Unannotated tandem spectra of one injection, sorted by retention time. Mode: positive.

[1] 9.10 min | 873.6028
| MZ | Int. |
| :--- | :--- |
| 459.2172 | 40 |
| 533.2565 | 180 |
| 534.2572 | 87 |
| 592.2669 | 78 |
| 593.2747 | 307 |
| 594.2803 | 90 |
| 870.5648 | 66 |
| 871.1270 | 199 |
| 871.5749 | 624 |
| 873.6030 | 999 |

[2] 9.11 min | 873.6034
| MZ | Int. |
| :--- | :--- |
| 460.2258 | 44 |
| 533.2556 | 166 |
| 534.2594 | 68 |
| 592.2657 | 81 |
| 593.2773 | 264 |
| 594.2784 | 106 |
| 870.5650 | 43 |
| 871.1267 | 181 |
| 871.5753 | 474 |
| 873.6030 | 999 |

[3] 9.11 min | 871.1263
| MZ | Int. |
| :--- | :--- |
| 459.2208 | 87 |
| 460.2246 | 135 |
| 533.2548 | 592 |
| 534.2564 | 208 |
| 563.3782 | 99 |
| 592.2662 | 309 |
| 593.2753 | 999 |
| 594.2803 | 356 |
| 737.5038 | 94 |
| 871.1225 | 490 |

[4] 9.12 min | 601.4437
| MZ | Int. |
| :--- | :--- |
| 261.1110 | 43 |
| 315.1650 | 47 |
| 317.1714 | 999 |
| 318.1747 | 205 |
| 411.3638 | 151 |
| 412.3688 | 47 |
| 413.3762 | 51 |
| 598.4431 | 110 |
| 599.4350 | 149 |
| 601.4421 | 779 |

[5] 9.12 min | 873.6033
| MZ | Int. |
| :--- | :--- |
| 533.2560 | 127 |
| 534.2578 | 45 |
| 592.2682 | 62 |
| 593.2759 | 212 |
| 594.2809 | 81 |
| 621.4194 | 32 |
| 870.5659 | 37 |
| 871.1263 | 170 |
| 871.5761 | 394 |
| 873.6036 | 999 |

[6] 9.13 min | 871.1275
| MZ | Int. |
| :--- | :--- |
| 447.2932 | 137 |
| 460.2248 | 189 |
| 533.2562 | 727 |
| 534.2571 | 216 |
| 592.2666 | 351 |
| 593.2748 | 999 |
| 594.2794 | 359 |
| 621.4208 | 138 |
| 679.4600 | 148 |
| 871.1260 | 462 |

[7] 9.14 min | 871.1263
| MZ | Int. |
| :--- | :--- |
| 459.2170 | 183 |
| 460.2252 | 183 |
| 505.3349 | 121 |
| 533.2547 | 635 |
| 534.2570 | 200 |
| 592.2661 | 343 |
| 593.2745 | 996 |
| 594.2786 | 384 |
| 621.4197 | 157 |
| 871.1266 | 999 |

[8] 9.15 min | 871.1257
| MZ | Int. |
| :--- | :--- |
| 447.2937 | 137 |
| 460.2235 | 152 |
| 505.3386 | 115 |
| 533.2558 | 600 |
| 534.2581 | 249 |
| 592.2674 | 312 |
| 593.2755 | 999 |
| 594.2787 | 327 |
| 737.4995 | 126 |
| 871.1266 | 815 |

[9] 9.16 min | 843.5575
| MZ | Int. |
| :--- | :--- |
| 87.0433 | 254 |
| 117.0902 | 56 |
| 820.5494 | 92 |
| 821.0475 | 60 |
| 821.5570 | 58 |
| 839.9288 | 54 |
| 841.0786 | 470 |
| 841.2465 | 55 |
| 841.5781 | 295 |
| 843.5594 | 999 |

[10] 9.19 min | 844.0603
| MZ | Int. |
| :--- | :--- |
| 87.0444 | 266 |
| 117.0919 | 70 |
| 233.1739 | 65 |
| 820.5569 | 84 |
| 821.0559 | 79 |
| 821.5513 | 61 |
| 841.0757 | 324 |
| 841.5802 | 443 |
| 842.0711 | 141 |
| 844.0570 | 999 |

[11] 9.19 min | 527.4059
| MZ | Int. |
| :--- | :--- |
| 101.0712 | 130 |
| 243.1366 | 577 |
| 313.2567 | 89 |
| 391.3505 | 103 |
| 509.4397 | 85 |
| 524.5972 | 92 |
| 525.2878 | 121 |
| 525.3564 | 317 |
| 525.4062 | 188 |
| 527.4055 | 999 |

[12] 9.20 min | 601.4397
| MZ | Int. |
| :--- | :--- |
| 315.1557 | 98 |
| 317.1730 | 999 |
| 318.1729 | 287 |
| 319.1854 | 235 |
| 411.3636 | 249 |
| 412.3737 | 76 |
| 598.4098 | 57 |
| 598.4562 | 92 |
| 599.4294 | 167 |
| 601.4428 | 899 |

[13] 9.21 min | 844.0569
| MZ | Int. |
| :--- | :--- |
| 81.0303 | 52 |
| 87.0440 | 240 |
| 117.0894 | 89 |
| 145.0837 | 48 |
| 820.5532 | 86 |
| 821.0627 | 75 |
| 841.0864 | 311 |
| 841.5836 | 389 |
| 842.0793 | 133 |
| 844.0579 | 999 |

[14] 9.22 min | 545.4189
| MZ | Int. |
| :--- | :--- |
| 101.0692 | 45 |
| 121.0993 | 40 |
| 162.9165 | 36 |
| 233.1148 | 285 |
| 234.1186 | 50 |
| 261.1438 | 91 |
| 542.4124 | 59 |
| 543.4028 | 52 |
| 543.4665 | 42 |
| 545.4148 | 999 |

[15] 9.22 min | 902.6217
| MZ | Int. |
| :--- | :--- |
| 157.1192 | 64 |
| 175.1337 | 66 |
| 389.2506 | 52 |
| 679.4579 | 49 |
| 898.6493 | 54 |
| 899.6011 | 95 |
| 899.6736 | 151 |
| 900.1545 | 156 |
| 900.6623 | 182 |
| 902.6245 | 999 |

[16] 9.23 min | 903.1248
| MZ | Int. |
| :--- | :--- |
| 99.0817 | 48 |
| 233.1732 | 46 |
| 447.2952 | 39 |
| 563.3638 | 39 |
| 679.4642 | 40 |
| 899.6902 | 100 |
| 900.1462 | 177 |
| 900.6478 | 304 |
| 901.1526 | 112 |
| 903.1237 | 999 |

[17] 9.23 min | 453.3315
| MZ | Int. |
| :--- | :--- |
| 114.9603 | 71 |
| 183.0286 | 78 |
| 187.0352 | 770 |
| 188.0320 | 73 |
| 215.1394 | 73 |
| 231.1076 | 76 |
| 364.3792 | 65 |
| 365.6747 | 67 |
| 451.2259 | 89 |
| 453.3322 | 999 |

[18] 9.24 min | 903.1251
| MZ | Int. |
| :--- | :--- |
| 117.0919 | 42 |
| 679.4628 | 29 |
| 899.1338 | 29 |
| 899.6276 | 63 |
| 899.6709 | 82 |
| 900.1476 | 208 |
| 900.6476 | 264 |
| 901.1472 | 154 |
| 901.6235 | 189 |
| 903.1249 | 999 |

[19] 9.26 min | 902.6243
| MZ | Int. |
| :--- | :--- |
| 99.0806 | 21 |
| 117.0904 | 41 |
| 175.1364 | 34 |
| 505.3333 | 27 |
| 679.4574 | 23 |
| 737.4968 | 34 |
| 899.6485 | 60 |
| 900.1474 | 194 |
| 900.6475 | 180 |
| 902.6254 | 999 |

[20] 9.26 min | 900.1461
| MZ | Int. |
| :--- | :--- |
| 117.0892 | 224 |
| 175.1324 | 183 |
| 505.3350 | 141 |
| 563.3765 | 154 |
| 621.4123 | 180 |
| 679.4566 | 312 |
| 737.5078 | 139 |
| 853.5837 | 157 |
| 897.6451 | 148 |
| 900.1465 | 999 |

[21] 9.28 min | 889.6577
| MZ | Int. |
| :--- | :--- |
| 117.0908 | 974 |
| 157.1219 | 459 |
| 175.1325 | 999 |
| 186.1267 | 466 |
| 233.1738 | 589 |
| 244.1659 | 645 |
| 273.1879 | 654 |
| 302.2056 | 613 |
| 737.4985 | 461 |
| 889.6594 | 668 |

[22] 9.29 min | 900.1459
| MZ | Int. |
| :--- | :--- |
| 117.0917 | 183 |
| 175.1333 | 100 |
| 505.3310 | 95 |
| 563.3760 | 125 |
| 621.4203 | 98 |
| 679.4540 | 129 |
| 737.5023 | 116 |
| 897.6719 | 124 |
| 898.1667 | 171 |
| 900.1506 | 999 |

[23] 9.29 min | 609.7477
| MZ | Int. |
| :--- | :--- |
| 81.0323 | 117 |
| 99.0830 | 42 |
| 117.0890 | 60 |
| 175.1319 | 48 |
| 247.8300 | 73 |
| 447.2954 | 63 |
| 505.3306 | 47 |
| 563.3839 | 61 |
| 589.4785 | 46 |
| 609.7455 | 999 |

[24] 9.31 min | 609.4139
| MZ | Int. |
| :--- | :--- |
| 81.0304 | 45 |
| 175.1354 | 60 |
| 186.1227 | 61 |
| 233.1783 | 48 |
| 247.8301 | 90 |
| 273.1888 | 44 |
| 302.2074 | 40 |
| 331.2328 | 40 |
| 563.3729 | 75 |
| 609.4113 | 999 |

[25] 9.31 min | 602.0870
| MZ | Int. |
| :--- | :--- |
| 117.0910 | 716 |
| 247.8307 | 805 |
| 319.1879 | 831 |
| 389.2556 | 719 |
| 443.3499 | 999 |
| 447.2939 | 917 |
| 467.3096 | 686 |
| 505.3391 | 638 |
| 563.3679 | 641 |
| 599.4277 | 958 |

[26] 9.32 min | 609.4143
| MZ | Int. |
| :--- | :--- |
| 87.0434 | 46 |
| 117.0914 | 42 |
| 186.1258 | 49 |
| 267.8465 | 39 |
| 321.2369 | 40 |
| 389.2530 | 61 |
| 409.7693 | 72 |
| 447.2949 | 68 |
| 496.3330 | 51 |
| 609.4130 | 999 |

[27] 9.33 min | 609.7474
| MZ | Int. |
| :--- | :--- |
| 81.0317 | 45 |
| 186.1252 | 61 |
| 247.8336 | 45 |
| 267.1731 | 41 |
| 389.2488 | 50 |
| 411.3669 | 36 |
| 447.2919 | 41 |
| 505.3363 | 45 |
| 607.4857 | 55 |
| 609.7501 | 999 |

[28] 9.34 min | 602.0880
| MZ | Int. |
| :--- | :--- |
| 81.0310 | 599 |
| 117.0910 | 816 |
| 186.1243 | 973 |
| 215.1448 | 560 |
| 247.8285 | 537 |
| 389.2507 | 573 |
| 409.2689 | 793 |
| 447.2966 | 659 |
| 563.3716 | 737 |
| 599.4302 | 999 |

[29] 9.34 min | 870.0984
| MZ | Int. |
| :--- | :--- |
| 87.0437 | 285 |
| 459.2203 | 186 |
| 460.2241 | 104 |
| 533.2551 | 613 |
| 534.2587 | 245 |
| 592.2709 | 373 |
| 593.2744 | 999 |
| 594.2819 | 338 |
| 867.6208 | 113 |
| 870.1009 | 259 |

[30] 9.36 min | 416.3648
| MZ | Int. |
| :--- | :--- |
| 122.0738 | 19 |
| 123.0820 | 18 |
| 150.0677 | 113 |
| 151.0756 | 580 |
| 152.0789 | 97 |
| 164.0860 | 16 |
| 177.0910 | 30 |
| 191.1071 | 112 |
| 205.1200 | 18 |
| 416.3648 | 999 |

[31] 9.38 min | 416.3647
| MZ | Int. |
| :--- | :--- |
| 123.0805 | 34 |
| 150.0681 | 80 |
| 151.0755 | 551 |
| 152.0814 | 70 |
| 163.0787 | 10 |
| 164.0836 | 13 |
| 177.0919 | 50 |
| 191.1070 | 98 |
| 205.1239 | 34 |
| 416.3651 | 999 |

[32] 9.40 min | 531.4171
| MZ | Int. |
| :--- | :--- |
| 101.0706 | 999 |
| 102.0524 | 48 |
| 133.1026 | 61 |
| 165.0888 | 53 |
| 245.1579 | 49 |
| 431.3571 | 81 |
| 475.2853 | 86 |
| 529.3470 | 62 |
| 529.3938 | 62 |
| 529.4312 | 62 |

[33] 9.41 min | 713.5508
| MZ | Int. |
| :--- | :--- |
| 81.0307 | 80 |
| 157.1030 | 71 |
| 175.1352 | 107 |
| 186.1244 | 64 |
| 547.8975 | 44 |
| 609.4237 | 44 |
| 710.5847 | 67 |
| 711.4653 | 64 |
| 711.5524 | 91 |
| 713.5538 | 999 |

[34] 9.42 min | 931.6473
| MZ | Int. |
| :--- | :--- |
| 117.0923 | 50 |
| 337.1116 | 52 |
| 505.3442 | 50 |
| 679.4564 | 55 |
| 795.5466 | 52 |
| 928.1449 | 51 |
| 928.6530 | 66 |
| 929.1721 | 150 |
| 929.6691 | 226 |
| 931.6472 | 999 |

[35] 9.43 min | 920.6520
| MZ | Int. |
| :--- | :--- |
| 101.0975 | 318 |
| 117.0920 | 617 |
| 157.1215 | 316 |
| 175.1339 | 463 |
| 233.1751 | 517 |
| 244.1691 | 335 |
| 273.1879 | 377 |
| 291.2112 | 382 |
| 677.9771 | 458 |
| 789.9880 | 999 |

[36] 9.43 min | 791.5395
| MZ | Int. |
| :--- | :--- |
| 99.0813 | 167 |
| 117.0892 | 101 |
| 157.1231 | 135 |
| 175.1339 | 115 |
| 206.1369 | 128 |
| 227.1991 | 183 |
| 365.1326 | 109 |
| 789.0578 | 350 |
| 789.5562 | 574 |
| 791.5298 | 999 |

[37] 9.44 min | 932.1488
| MZ | Int. |
| :--- | :--- |
| 175.1339 | 44 |
| 621.4155 | 33 |
| 795.5363 | 35 |
| 928.1590 | 32 |
| 928.6545 | 43 |
| 929.1668 | 139 |
| 929.6674 | 170 |
| 930.1732 | 102 |
| 930.6309 | 245 |
| 932.1478 | 999 |

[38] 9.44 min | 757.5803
| MZ | Int. |
| :--- | :--- |
| 81.0314 | 46 |
| 117.0919 | 47 |
| 157.1222 | 97 |
| 175.1325 | 58 |
| 228.2065 | 48 |
| 438.7994 | 46 |
| 447.2950 | 52 |
| 525.8501 | 54 |
| 754.6056 | 58 |
| 757.5809 | 999 |

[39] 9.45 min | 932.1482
| MZ | Int. |
| :--- | :--- |
| 117.0918 | 45 |
| 621.4196 | 55 |
| 679.4583 | 51 |
| 737.5037 | 55 |
| 928.6620 | 37 |
| 929.1703 | 154 |
| 929.6599 | 149 |
| 930.1740 | 83 |
| 930.6332 | 207 |
| 932.1489 | 999 |

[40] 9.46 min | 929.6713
| MZ | Int. |
| :--- | :--- |
| 99.0820 | 175 |
| 115.0765 | 348 |
| 117.0889 | 206 |
| 621.4167 | 233 |
| 679.4574 | 253 |
| 680.4567 | 172 |
| 737.5056 | 201 |
| 795.5450 | 243 |
| 926.6663 | 180 |
| 929.6730 | 999 |

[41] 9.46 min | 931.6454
| MZ | Int. |
| :--- | :--- |
| 117.0908 | 33 |
| 175.1304 | 28 |
| 389.2513 | 26 |
| 505.3349 | 26 |
| 621.4236 | 29 |
| 679.4636 | 31 |
| 928.6531 | 35 |
| 929.1685 | 226 |
| 929.6639 | 216 |
| 931.6428 | 999 |

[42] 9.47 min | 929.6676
| MZ | Int. |
| :--- | :--- |
| 117.0935 | 268 |
| 447.2942 | 174 |
| 563.3748 | 215 |
| 621.4267 | 169 |
| 679.4601 | 229 |
| 737.4949 | 156 |
| 795.5483 | 145 |
| 853.5938 | 180 |
| 928.1624 | 245 |
| 929.6714 | 999 |

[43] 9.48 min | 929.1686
| MZ | Int. |
| :--- | :--- |
| 117.0903 | 309 |
| 447.2925 | 196 |
| 563.3760 | 123 |
| 621.4218 | 196 |
| 679.4610 | 170 |
| 737.4953 | 224 |
| 795.5436 | 193 |
| 926.6934 | 125 |
| 927.1910 | 152 |
| 929.1682 | 999 |

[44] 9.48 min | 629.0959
| MZ | Int. |
| :--- | :--- |
| 247.8290 | 48 |
| 307.2656 | 47 |
| 323.2580 | 50 |
| 371.2451 | 65 |
| 505.3329 | 55 |
| 625.5015 | 204 |
| 626.4493 | 57 |
| 626.5080 | 202 |
| 627.4567 | 126 |
| 629.0964 | 999 |

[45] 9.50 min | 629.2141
| MZ | Int. |
| :--- | :--- |
| 81.0458 | 47 |
| 87.0644 | 58 |
| 117.1118 | 112 |
| 233.2214 | 60 |
| 267.2273 | 65 |
| 389.3293 | 53 |
| 447.3747 | 52 |
| 625.6148 | 170 |
| 626.6224 | 125 |
| 629.2129 | 999 |

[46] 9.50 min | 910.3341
| MZ | Int. |
| :--- | :--- |
| 87.0613 | 339 |
| 101.1149 | 179 |
| 108.1073 | 344 |
| 115.0968 | 342 |
| 117.1131 | 999 |
| 137.1349 | 170 |
| 157.1504 | 293 |
| 175.1669 | 793 |
| 233.2198 | 620 |
| 291.2718 | 438 |

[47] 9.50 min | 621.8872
| MZ | Int. |
| :--- | :--- |
| 81.0467 | 473 |
| 117.1131 | 999 |
| 175.1663 | 691 |
| 247.8779 | 469 |
| 380.3178 | 438 |
| 438.3688 | 462 |
| 447.3751 | 443 |
| 619.4799 | 639 |
| 619.5609 | 618 |
| 619.5969 | 438 |

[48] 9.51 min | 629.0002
| MZ | Int. |
| :--- | :--- |
| 81.0588 | 45 |
| 99.1184 | 54 |
| 117.1347 | 64 |
| 247.9218 | 47 |
| 267.2792 | 60 |
| 273.2869 | 48 |
| 563.5878 | 46 |
| 625.7408 | 211 |
| 626.7411 | 127 |
| 628.9995 | 999 |

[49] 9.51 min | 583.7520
| MZ | Int. |
| :--- | :--- |
| 107.1257 | 494 |
| 121.1465 | 534 |
| 139.1660 | 470 |
| 149.1902 | 476 |
| 167.2044 | 523 |
| 281.3517 | 999 |
| 529.6916 | 552 |
| 547.7137 | 459 |
| 563.7339 | 529 |
| 581.6920 | 709 |

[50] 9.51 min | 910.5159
| MZ | Int. |
| :--- | :--- |
| 87.0763 | 373 |
| 99.1178 | 432 |
| 108.1268 | 629 |
| 115.1181 | 522 |
| 117.1358 | 999 |
| 157.1826 | 438 |
| 175.1992 | 955 |
| 233.2634 | 989 |
| 262.2983 | 363 |
| 291.3311 | 673 |

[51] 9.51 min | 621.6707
| MZ | Int. |
| :--- | :--- |
| 99.1181 | 428 |
| 117.1349 | 510 |
| 175.2016 | 542 |
| 233.2624 | 465 |
| 247.9264 | 611 |
| 273.2895 | 478 |
| 409.4289 | 694 |
| 447.4657 | 648 |
| 619.6026 | 999 |
| 619.6779 | 584 |

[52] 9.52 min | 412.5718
| MZ | Int. |
| :--- | :--- |
| 81.1048 | 723 |
| 95.1120 | 465 |
| 107.1327 | 551 |
| 125.1441 | 999 |
| 142.1736 | 431 |
| 146.9706 | 500 |
| 188.2204 | 551 |
| 242.1686 | 500 |
| 272.2686 | 465 |
| 325.0398 | 482 |

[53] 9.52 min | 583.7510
| MZ | Int. |
| :--- | :--- |
| 83.1170 | 462 |
| 135.1656 | 633 |
| 163.2105 | 880 |
| 171.2039 | 414 |
| 199.2439 | 357 |
| 523.6102 | 537 |
| 529.7065 | 500 |
| 547.7150 | 623 |
| 548.7243 | 428 |
| 581.6981 | 999 |

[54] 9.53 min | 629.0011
| MZ | Int. |
| :--- | :--- |
| 175.2022 | 61 |
| 186.1965 | 73 |
| 267.2813 | 51 |
| 286.9724 | 47 |
| 317.2937 | 95 |
| 447.4657 | 58 |
| 467.4852 | 56 |
| 625.7430 | 212 |
| 626.7399 | 133 |
| 628.9996 | 999 |

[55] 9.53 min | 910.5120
| MZ | Int. |
| :--- | :--- |
| 87.0769 | 308 |
| 99.1175 | 490 |
| 108.1254 | 289 |
| 115.1195 | 384 |
| 117.1361 | 919 |
| 175.1985 | 999 |
| 204.2323 | 411 |
| 233.2651 | 806 |
| 262.2965 | 274 |
| 291.3277 | 400 |

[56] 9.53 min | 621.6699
| MZ | Int. |
| :--- | :--- |
| 81.0627 | 518 |
| 117.1346 | 828 |
| 186.1978 | 443 |
| 227.2870 | 437 |
| 247.9282 | 503 |
| 267.2831 | 439 |
| 380.3924 | 433 |
| 447.4635 | 633 |
| 505.5285 | 447 |
| 619.5994 | 999 |

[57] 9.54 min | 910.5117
| MZ | Int. |
| :--- | :--- |
| 87.0765 | 264 |
| 99.1180 | 560 |
| 101.1349 | 276 |
| 115.1184 | 276 |
| 117.1356 | 941 |
| 157.1818 | 294 |
| 175.1990 | 947 |
| 233.2642 | 999 |
| 262.2982 | 333 |
| 291.3291 | 664 |

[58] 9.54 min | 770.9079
| MZ | Int. |
| :--- | :--- |
| 87.0776 | 160 |
| 572.7558 | 598 |
| 573.7637 | 169 |
| 574.7687 | 150 |
| 590.7792 | 762 |
| 591.7853 | 340 |
| 752.8889 | 999 |
| 753.8995 | 406 |
| 754.9016 | 151 |
| 767.8952 | 156 |

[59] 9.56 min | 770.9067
| MZ | Int. |
| :--- | :--- |
| 560.7585 | 90 |
| 572.7575 | 263 |
| 573.7611 | 148 |
| 590.7759 | 780 |
| 591.7813 | 238 |
| 592.7781 | 75 |
| 752.8940 | 999 |
| 753.8936 | 517 |
| 754.8940 | 189 |
| 767.8857 | 129 |

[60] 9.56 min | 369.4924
| MZ | Int. |
| :--- | :--- |
| 81.1020 | 193 |
| 83.1165 | 203 |
| 95.1208 | 437 |
| 109.1431 | 427 |
| 123.1657 | 208 |
| 135.1689 | 551 |
| 147.1717 | 999 |
| 161.1936 | 747 |
| 175.2143 | 490 |
| 215.2597 | 181 |

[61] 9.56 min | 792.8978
| MZ | Int. |
| :--- | :--- |
| 87.0771 | 39 |
| 99.1124 | 29 |
| 109.1461 | 30 |
| 487.5803 | 29 |
| 545.6025 | 31 |
| 748.7894 | 32 |
| 789.8326 | 27 |
| 789.8780 | 58 |
| 789.9458 | 38 |
| 792.8938 | 999 |

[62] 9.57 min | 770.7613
| MZ | Int. |
| :--- | :--- |
| 250.3007 | 135 |
| 262.3020 | 999 |
| 263.3064 | 303 |
| 280.3145 | 142 |
| 560.6497 | 121 |
| 572.6450 | 296 |
| 590.6637 | 436 |
| 591.6658 | 197 |
| 752.7424 | 480 |
| 753.7503 | 256 |

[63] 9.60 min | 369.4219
| MZ | Int. |
| :--- | :--- |
| 95.1040 | 71 |
| 109.1216 | 101 |
| 121.1242 | 67 |
| 133.1254 | 71 |
| 135.1430 | 92 |
| 147.1445 | 150 |
| 149.1604 | 53 |
| 161.1628 | 112 |
| 175.1818 | 132 |
| 369.4220 | 999 |

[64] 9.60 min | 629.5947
| MZ | Int. |
| :--- | :--- |
| 117.1136 | 127 |
| 186.1607 | 137 |
| 273.2276 | 182 |
| 313.2634 | 105 |
| 317.2328 | 854 |
| 318.2325 | 137 |
| 625.6194 | 271 |
| 626.6256 | 999 |
| 627.5559 | 119 |
| 627.6179 | 453 |

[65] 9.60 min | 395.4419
| MZ | Int. |
| :--- | :--- |
| 131.1086 | 224 |
| 135.1407 | 238 |
| 159.1464 | 187 |
| 161.1634 | 190 |
| 257.2813 | 170 |
| 284.3051 | 156 |
| 297.3072 | 211 |
| 313.3458 | 153 |
| 393.2811 | 353 |
| 395.4454 | 999 |

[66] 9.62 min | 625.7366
| MZ | Int. |
| :--- | :--- |
| 99.1184 | 39 |
| 117.1375 | 79 |
| 233.2549 | 42 |
| 247.9238 | 60 |
| 248.2590 | 42 |
| 267.9492 | 43 |
| 438.4513 | 49 |
| 505.5265 | 44 |
| 583.6157 | 38 |
| 625.7382 | 999 |

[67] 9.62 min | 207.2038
| MZ | Int. |
| :--- | :--- |
| 83.0971 | 30 |
| 84.0772 | 20 |
| 124.1325 | 101 |
| 125.1175 | 50 |
| 148.1432 | 405 |
| 149.1476 | 90 |
| 150.1212 | 16 |
| 165.1762 | 868 |
| 166.1613 | 251 |
| 207.2021 | 999 |

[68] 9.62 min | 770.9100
| MZ | Int. |
| :--- | :--- |
| 572.7585 | 377 |
| 590.7765 | 692 |
| 591.7758 | 338 |
| 608.7976 | 128 |
| 752.8890 | 999 |
| 753.8923 | 532 |
| 754.9078 | 132 |
| 767.8688 | 162 |
| 768.8315 | 146 |
| 768.8904 | 167 |

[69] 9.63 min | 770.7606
| MZ | Int. |
| :--- | :--- |
| 250.2993 | 91 |
| 262.3023 | 999 |
| 263.3062 | 200 |
| 280.3171 | 120 |
| 572.6486 | 177 |
| 574.6711 | 72 |
| 590.6626 | 360 |
| 591.6661 | 186 |
| 752.7492 | 432 |
| 753.7524 | 219 |

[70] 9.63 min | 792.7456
| MZ | Int. |
| :--- | :--- |
| 482.4000 | 18 |
| 512.4003 | 19 |
| 624.5809 | 17 |
| 747.6266 | 23 |
| 788.9919 | 20 |
| 789.7086 | 37 |
| 789.8058 | 19 |
| 790.7314 | 27 |
| 790.8227 | 16 |
| 792.7480 | 999 |

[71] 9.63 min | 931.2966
| MZ | Int. |
| :--- | :--- |
| 87.0602 | 137 |
| 389.3229 | 82 |
| 505.4337 | 77 |
| 679.5867 | 103 |
| 907.7889 | 91 |
| 908.2878 | 110 |
| 928.3166 | 224 |
| 928.8192 | 202 |
| 929.3334 | 469 |
| 931.3015 | 999 |

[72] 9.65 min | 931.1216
| MZ | Int. |
| :--- | :--- |
| 87.0439 | 129 |
| 621.4202 | 54 |
| 679.4603 | 60 |
| 737.4987 | 52 |
| 907.6143 | 95 |
| 908.1117 | 73 |
| 928.1418 | 270 |
| 928.6416 | 319 |
| 929.1591 | 297 |
| 931.1232 | 999 |

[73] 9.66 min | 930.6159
| MZ | Int. |
| :--- | :--- |
| 87.0435 | 87 |
| 795.5435 | 40 |
| 907.6182 | 74 |
| 908.1248 | 44 |
| 908.6332 | 42 |
| 926.6871 | 34 |
| 927.6829 | 41 |
| 928.1418 | 295 |
| 928.6455 | 342 |
| 930.6210 | 999 |

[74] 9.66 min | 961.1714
| MZ | Int. |
| :--- | :--- |
| 117.0883 | 32 |
| 563.3737 | 27 |
| 679.4605 | 50 |
| 792.5950 | 41 |
| 957.6795 | 61 |
| 958.1898 | 163 |
| 958.6754 | 161 |
| 959.1921 | 95 |
| 959.6588 | 286 |
| 961.1672 | 999 |

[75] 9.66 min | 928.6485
| MZ | Int. |
| :--- | :--- |
| 87.0437 | 701 |
| 117.0904 | 120 |
| 907.6122 | 285 |
| 908.1183 | 306 |
| 908.6200 | 114 |
| 909.1217 | 94 |
| 925.6639 | 173 |
| 926.1617 | 153 |
| 926.6757 | 202 |
| 928.6437 | 999 |

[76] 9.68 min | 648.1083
| MZ | Int. |
| :--- | :--- |
| 117.0923 | 69 |
| 247.8336 | 61 |
| 302.2086 | 68 |
| 337.1056 | 363 |
| 361.2343 | 202 |
| 608.4185 | 65 |
| 645.5074 | 186 |
| 646.4426 | 54 |
| 646.5154 | 90 |
| 648.1070 | 999 |

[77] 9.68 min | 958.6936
| MZ | Int. |
| :--- | :--- |
| 117.0904 | 295 |
| 563.3666 | 301 |
| 621.4133 | 245 |
| 679.4619 | 254 |
| 737.5032 | 219 |
| 795.5330 | 207 |
| 853.5862 | 182 |
| 956.2051 | 185 |
| 957.1769 | 320 |
| 958.6895 | 999 |

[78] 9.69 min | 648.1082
| MZ | Int. |
| :--- | :--- |
| 117.0901 | 91 |
| 247.8315 | 51 |
| 337.1052 | 323 |
| 338.1089 | 74 |
| 361.2329 | 69 |
| 389.2485 | 71 |
| 447.2916 | 76 |
| 608.4249 | 136 |
| 645.5056 | 87 |
| 648.1081 | 999 |

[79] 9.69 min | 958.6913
| MZ | Int. |
| :--- | :--- |
| 505.3375 | 193 |
| 563.3782 | 220 |
| 621.4213 | 284 |
| 679.4576 | 227 |
| 737.5038 | 265 |
| 795.5519 | 175 |
| 853.5853 | 151 |
| 911.6258 | 179 |
| 955.7012 | 166 |
| 958.6907 | 999 |

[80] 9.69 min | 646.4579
| MZ | Int. |
| :--- | :--- |
| 117.0932 | 400 |
| 175.1329 | 320 |
| 186.1246 | 706 |
| 247.8343 | 334 |
| 305.8731 | 501 |
| 337.1052 | 999 |
| 361.2340 | 446 |
| 563.3771 | 331 |
| 608.4176 | 610 |
| 621.4217 | 608 |

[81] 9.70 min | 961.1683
| MZ | Int. |
| :--- | :--- |
| 621.4125 | 26 |
| 679.4603 | 22 |
| 737.5054 | 28 |
| 795.5491 | 28 |
| 957.6812 | 21 |
| 958.1910 | 141 |
| 958.6921 | 163 |
| 959.1922 | 113 |
| 959.6585 | 123 |
| 961.1690 | 999 |

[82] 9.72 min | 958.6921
| MZ | Int. |
| :--- | :--- |
| 117.0902 | 146 |
| 505.3361 | 211 |
| 563.3776 | 229 |
| 621.4210 | 325 |
| 679.4598 | 300 |
| 737.5029 | 329 |
| 795.5452 | 195 |
| 853.5941 | 179 |
| 956.2111 | 148 |
| 958.6890 | 999 |

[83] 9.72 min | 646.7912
| MZ | Int. |
| :--- | :--- |
| 117.0915 | 690 |
| 186.1251 | 483 |
| 215.1415 | 533 |
| 337.1063 | 646 |
| 361.2341 | 999 |
| 389.2547 | 514 |
| 409.2708 | 520 |
| 438.2907 | 483 |
| 447.2943 | 629 |
| 505.3369 | 479 |

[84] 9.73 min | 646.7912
| MZ | Int. |
| :--- | :--- |
| 115.0759 | 410 |
| 247.8311 | 438 |
| 273.1889 | 472 |
| 337.1035 | 472 |
| 361.2346 | 999 |
| 389.2558 | 417 |
| 447.2976 | 389 |
| 467.3093 | 384 |
| 505.3325 | 522 |
| 563.3770 | 415 |

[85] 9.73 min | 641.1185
| MZ | Int. |
| :--- | :--- |
| 117.0906 | 981 |
| 186.1268 | 605 |
| 351.2326 | 637 |
| 361.2351 | 999 |
| 409.2664 | 649 |
| 438.2897 | 938 |
| 447.2906 | 712 |
| 505.3371 | 869 |
| 638.0901 | 594 |
| 638.4326 | 576 |

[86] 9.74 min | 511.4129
| MZ | Int. |
| :--- | :--- |
| 142.9394 | 79 |
| 227.1380 | 107 |
| 228.1478 | 22 |
| 254.2478 | 19 |
| 282.2781 | 34 |
| 469.3130 | 25 |
| 508.5801 | 72 |
| 509.5011 | 58 |
| 509.5861 | 20 |
| 511.4125 | 999 |

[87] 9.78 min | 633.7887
| MZ | Int. |
| :--- | :--- |
| 108.0867 | 241 |
| 115.0748 | 187 |
| 117.0900 | 241 |
| 175.1330 | 282 |
| 186.1218 | 233 |
| 319.1877 | 999 |
| 320.1941 | 192 |
| 447.2959 | 269 |
| 631.4083 | 271 |
| 631.4915 | 843 |

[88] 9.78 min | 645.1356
| MZ | Int. |
| :--- | :--- |
| 117.0918 | 939 |
| 186.1272 | 709 |
| 267.1795 | 645 |
| 305.8708 | 730 |
| 380.2474 | 701 |
| 447.2937 | 895 |
| 505.3345 | 999 |
| 563.3763 | 919 |
| 621.4176 | 807 |
| 643.4952 | 623 |

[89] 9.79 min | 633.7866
| MZ | Int. |
| :--- | :--- |
| 108.0872 | 152 |
| 117.0924 | 370 |
| 137.1063 | 244 |
| 166.1298 | 240 |
| 175.1327 | 170 |
| 233.1752 | 151 |
| 273.1932 | 147 |
| 319.1887 | 733 |
| 631.4073 | 237 |
| 631.4896 | 999 |

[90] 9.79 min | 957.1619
| MZ | Int. |
| :--- | :--- |
| 87.0447 | 672 |
| 447.2911 | 646 |
| 505.3344 | 506 |
| 563.3790 | 736 |
| 621.4142 | 815 |
| 679.4631 | 850 |
| 737.5037 | 999 |
| 795.5411 | 868 |
| 853.5899 | 876 |
| 957.1637 | 689 |

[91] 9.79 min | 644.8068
| MZ | Int. |
| :--- | :--- |
| 99.0798 | 672 |
| 117.0906 | 999 |
| 244.1652 | 605 |
| 247.8320 | 600 |
| 389.2518 | 538 |
| 409.2705 | 645 |
| 467.3106 | 599 |
| 505.3339 | 656 |
| 563.3765 | 685 |
| 621.4163 | 629 |

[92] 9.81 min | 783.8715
| MZ | Int. |
| :--- | :--- |
| 117.0899 | 98 |
| 247.8281 | 121 |
| 255.2322 | 144 |
| 497.3322 | 116 |
| 780.5782 | 108 |
| 781.5383 | 125 |
| 781.5971 | 161 |
| 781.8790 | 246 |
| 782.2225 | 401 |
| 783.8734 | 999 |

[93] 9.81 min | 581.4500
| MZ | Int. |
| :--- | :--- |
| 142.9399 | 390 |
| 145.1492 | 308 |
| 214.1414 | 263 |
| 280.2722 | 293 |
| 325.2159 | 999 |
| 562.4908 | 330 |
| 579.4344 | 413 |
| 579.4933 | 676 |
| 579.6686 | 563 |
| 579.8876 | 413 |

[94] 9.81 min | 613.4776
| MZ | Int. |
| :--- | :--- |
| 107.0841 | 185 |
| 301.1803 | 629 |
| 302.1768 | 170 |
| 333.2009 | 188 |
| 610.4933 | 231 |
| 611.3872 | 358 |
| 611.4683 | 431 |
| 611.5017 | 413 |
| 611.8768 | 234 |
| 613.4800 | 999 |

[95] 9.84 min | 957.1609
| MZ | Int. |
| :--- | :--- |
| 87.0431 | 566 |
| 117.0903 | 364 |
| 447.2903 | 468 |
| 563.3766 | 322 |
| 621.4199 | 351 |
| 679.4562 | 476 |
| 737.4998 | 423 |
| 795.5354 | 317 |
| 954.6829 | 342 |
| 957.1689 | 999 |

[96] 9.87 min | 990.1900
| MZ | Int. |
| :--- | :--- |
| 505.3299 | 44 |
| 960.6732 | 59 |
| 986.1628 | 44 |
| 986.7070 | 50 |
| 986.7388 | 51 |
| 987.2111 | 144 |
| 987.7075 | 131 |
| 988.2216 | 106 |
| 988.6866 | 375 |
| 990.1887 | 999 |

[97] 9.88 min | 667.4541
| MZ | Int. |
| :--- | :--- |
| 87.0417 | 51 |
| 117.0904 | 86 |
| 175.1324 | 54 |
| 267.1739 | 51 |
| 305.8714 | 51 |
| 325.1949 | 46 |
| 383.2178 | 42 |
| 665.4668 | 103 |
| 665.5544 | 49 |
| 667.4564 | 999 |

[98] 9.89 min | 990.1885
| MZ | Int. |
| :--- | :--- |
| 679.4651 | 46 |
| 737.5012 | 32 |
| 795.5432 | 41 |
| 986.2242 | 33 |
| 986.7101 | 34 |
| 987.2060 | 133 |
| 987.7108 | 159 |
| 988.2136 | 95 |
| 988.6808 | 305 |
| 990.1884 | 999 |

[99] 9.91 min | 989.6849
| MZ | Int. |
| :--- | :--- |
| 563.3740 | 46 |
| 737.5026 | 38 |
| 795.5407 | 42 |
| 911.6228 | 25 |
| 985.7230 | 29 |
| 986.2087 | 30 |
| 986.6926 | 35 |
| 987.2106 | 162 |
| 987.7107 | 155 |
| 989.6858 | 999 |

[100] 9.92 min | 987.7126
| MZ | Int. |
| :--- | :--- |
| 117.0899 | 152 |
| 563.3735 | 150 |
| 621.4119 | 185 |
| 679.4592 | 185 |
| 737.5089 | 198 |
| 795.5410 | 181 |
| 853.5912 | 188 |
| 911.6252 | 142 |
| 986.2092 | 219 |
| 987.7119 | 999 |

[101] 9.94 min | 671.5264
| MZ | Int. |
| :--- | :--- |
| 387.2511 | 170 |
| 388.2569 | 61 |
| 667.4577 | 72 |
| 667.7916 | 999 |
| 668.1261 | 772 |
| 668.4605 | 435 |
| 668.7971 | 210 |
| 669.4291 | 53 |
| 669.9394 | 45 |
| 671.5205 | 162 |

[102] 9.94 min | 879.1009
| MZ | Int. |
| :--- | :--- |
| 99.0816 | 118 |
| 741.5344 | 107 |
| 855.5962 | 204 |
| 856.0928 | 95 |
| 875.6991 | 143 |
| 876.1232 | 175 |
| 876.6311 | 347 |
| 877.1351 | 112 |
| 877.5388 | 119 |
| 879.0989 | 999 |

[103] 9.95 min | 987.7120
| MZ | Int. |
| :--- | :--- |
| 505.3352 | 111 |
| 563.3802 | 101 |
| 621.4198 | 126 |
| 679.4587 | 114 |
| 737.5064 | 129 |
| 969.6671 | 109 |
| 985.2377 | 116 |
| 985.7397 | 95 |
| 986.1830 | 188 |
| 987.7143 | 999 |

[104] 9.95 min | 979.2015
| MZ | Int. |
| :--- | :--- |
| 87.0433 | 335 |
| 117.0907 | 441 |
| 175.1336 | 296 |
| 233.1763 | 321 |
| 273.1898 | 261 |
| 679.4540 | 364 |
| 974.6590 | 541 |
| 975.1681 | 999 |
| 975.6705 | 729 |
| 976.1663 | 400 |

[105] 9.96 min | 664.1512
| MZ | Int. |
| :--- | :--- |
| 99.0805 | 922 |
| 117.0909 | 650 |
| 175.1320 | 864 |
| 244.1675 | 666 |
| 380.2461 | 682 |
| 389.2518 | 859 |
| 447.2914 | 999 |
| 505.3349 | 986 |
| 563.3747 | 835 |
| 621.4188 | 875 |

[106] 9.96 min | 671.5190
| MZ | Int. |
| :--- | :--- |
| 387.2508 | 139 |
| 667.4561 | 88 |
| 667.7925 | 999 |
| 668.0189 | 30 |
| 668.1255 | 952 |
| 668.4610 | 579 |
| 668.7964 | 214 |
| 669.1317 | 81 |
| 669.4682 | 32 |
| 671.5229 | 131 |

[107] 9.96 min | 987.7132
| MZ | Int. |
| :--- | :--- |
| 87.0447 | 104 |
| 505.3399 | 111 |
| 563.3754 | 110 |
| 621.4216 | 93 |
| 679.4663 | 138 |
| 737.4999 | 100 |
| 795.5396 | 148 |
| 985.2385 | 105 |
| 986.1874 | 185 |
| 987.7111 | 999 |

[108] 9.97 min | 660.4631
| MZ | Int. |
| :--- | :--- |
| 81.0301 | 824 |
| 117.0906 | 730 |
| 175.1319 | 739 |
| 233.1731 | 669 |
| 247.8246 | 815 |
| 389.2482 | 940 |
| 409.2697 | 970 |
| 447.2963 | 733 |
| 563.3729 | 608 |
| 657.7734 | 999 |

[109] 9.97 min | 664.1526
| MZ | Int. |
| :--- | :--- |
| 117.0913 | 746 |
| 186.1247 | 904 |
| 244.1673 | 732 |
| 247.8307 | 636 |
| 267.1773 | 802 |
| 389.2500 | 648 |
| 409.2658 | 732 |
| 447.2948 | 861 |
| 505.3324 | 999 |
| 563.3748 | 792 |

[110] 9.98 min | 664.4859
| MZ | Int. |
| :--- | :--- |
| 81.0319 | 597 |
| 117.0905 | 999 |
| 186.1238 | 591 |
| 233.1762 | 566 |
| 244.1673 | 625 |
| 305.8714 | 749 |
| 325.2187 | 659 |
| 389.2525 | 565 |
| 496.3311 | 593 |
| 505.3354 | 801 |

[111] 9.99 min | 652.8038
| MZ | Int. |
| :--- | :--- |
| 81.0321 | 45 |
| 108.0859 | 98 |
| 117.0911 | 123 |
| 137.1099 | 83 |
| 175.1365 | 75 |
| 195.1488 | 46 |
| 337.1042 | 999 |
| 338.1089 | 139 |
| 369.2441 | 76 |
| 621.4173 | 45 |

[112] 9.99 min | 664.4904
| MZ | Int. |
| :--- | :--- |
| 117.0903 | 999 |
| 186.1241 | 662 |
| 233.1755 | 653 |
| 267.1774 | 792 |
| 273.1902 | 704 |
| 325.2198 | 700 |
| 409.2676 | 847 |
| 438.2914 | 684 |
| 505.3376 | 669 |
| 621.4198 | 714 |

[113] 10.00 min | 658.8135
| MZ | Int. |
| :--- | :--- |
| 81.0307 | 457 |
| 117.0906 | 999 |
| 175.1323 | 523 |
| 186.1214 | 494 |
| 233.1742 | 498 |
| 247.8309 | 791 |
| 267.1764 | 569 |
| 438.2913 | 572 |
| 447.2954 | 734 |
| 467.8079 | 544 |

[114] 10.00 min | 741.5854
| MZ | Int. |
| :--- | :--- |
| 101.0949 | 27 |
| 133.0859 | 27 |
| 338.1062 | 31 |
| 667.7878 | 37 |
| 721.5600 | 36 |
| 737.6061 | 34 |
| 738.5290 | 48 |
| 738.6094 | 55 |
| 739.5762 | 85 |
| 741.5842 | 999 |

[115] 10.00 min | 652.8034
| MZ | Int. |
| :--- | :--- |
| 81.0313 | 70 |
| 117.0913 | 132 |
| 137.1091 | 82 |
| 175.1315 | 110 |
| 273.1929 | 62 |
| 337.1048 | 999 |
| 338.1107 | 143 |
| 369.2411 | 73 |
| 649.4330 | 62 |
| 649.5113 | 54 |

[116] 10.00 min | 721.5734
| MZ | Int. |
| :--- | :--- |
| 101.0714 | 204 |
| 667.3782 | 141 |
| 667.4601 | 882 |
| 667.7981 | 999 |
| 668.1282 | 615 |
| 668.4710 | 234 |
| 718.5593 | 166 |
| 719.5071 | 211 |
| 719.5755 | 213 |
| 721.5673 | 779 |

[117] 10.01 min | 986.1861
| MZ | Int. |
| :--- | :--- |
| 117.0908 | 379 |
| 505.3336 | 378 |
| 563.3771 | 462 |
| 621.4193 | 420 |
| 679.4651 | 434 |
| 737.4992 | 561 |
| 795.5461 | 492 |
| 853.5864 | 414 |
| 911.6270 | 523 |
| 986.1858 | 999 |

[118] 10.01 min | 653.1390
| MZ | Int. |
| :--- | :--- |
| 108.0864 | 78 |
| 117.0898 | 93 |
| 137.1070 | 119 |
| 175.1327 | 105 |
| 215.1495 | 82 |
| 233.1703 | 79 |
| 337.1056 | 999 |
| 338.1091 | 277 |
| 651.4398 | 82 |
| 651.5131 | 82 |

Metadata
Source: Homo sapiens
Mass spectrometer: maXis
Preparation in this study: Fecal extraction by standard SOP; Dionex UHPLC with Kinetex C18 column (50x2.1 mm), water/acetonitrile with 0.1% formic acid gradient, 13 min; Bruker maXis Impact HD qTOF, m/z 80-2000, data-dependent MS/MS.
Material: feces
Study: Danone fermentation study
Repository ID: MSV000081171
